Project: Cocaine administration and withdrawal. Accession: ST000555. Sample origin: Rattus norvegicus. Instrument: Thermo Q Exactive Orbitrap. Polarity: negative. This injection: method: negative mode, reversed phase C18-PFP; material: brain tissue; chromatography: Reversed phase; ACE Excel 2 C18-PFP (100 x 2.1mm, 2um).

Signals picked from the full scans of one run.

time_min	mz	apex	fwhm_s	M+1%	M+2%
5.66	396.1	9.0e3	3	-	-
5.66	245.2	8.2e3	3	-	-
5.66	137.1	7.8e3	4	-	-
5.66	235.2	7.5e3	2	-	-
5.66	807.7	7.2e3	3	-	-
5.66	271.3	6.2e4	2	21	-
5.66	508.5	5.2e4	4	-	-
5.66	280.4	5.1e4	9	-	-
5.66	956.2	4.6e4	3	-	-
5.66	560.6	3.5e4	3	-	-
5.66	544.1	3.3e4	3	52	26
5.66	583.8	2.9e4	2	-	-
5.66	349.6	2.6e4	2	-	-
5.66	397.0	2.2e4	3	-	-
5.66	379.8	2.1e4	2	-	-
5.66	657.3	2.0e4	5	-	-
5.66	850.6	1.9e4	5	-	-
5.66	473.5	1.9e4	3	-	-
5.66	755.1	1.8e4	3	-	-
5.66	615.7	1.7e4	6	-	-
5.66	653.6	8.5e3	3	-	-
5.66	695.3	8.3e3	3	-	-
5.66	463.3	6.6e3	4	-	-
5.67	561.8	6.1e4	3	-	-
5.67	382.3	2.8e4	2	-	-
5.67	366.6	2.2e4	3	-	-
5.67	858.1	1.4e4	2	-	-
5.67	809.5	1.4e4	1	76	-
5.67	410.4	1.3e4	3	-	-
5.67	397.4	1.2e4	2	-	-
5.67	564.0	1.2e4	3	-	-
5.67	818.1	1.2e4	3	-	-
5.67	590.6	1.1e4	2	-	-
5.67	729.5	1.1e4	2	-	-
5.67	782.8	1.0e4	2	69	-
5.67	229.2	1.0e4	3	-	-
5.67	626.6	1.0e4	5	-	-
5.67	938.4	1.0e4	6	-	-
5.67	377.3	9.4e3	2	-	-
5.67	886.2	8.5e3	4	-	-
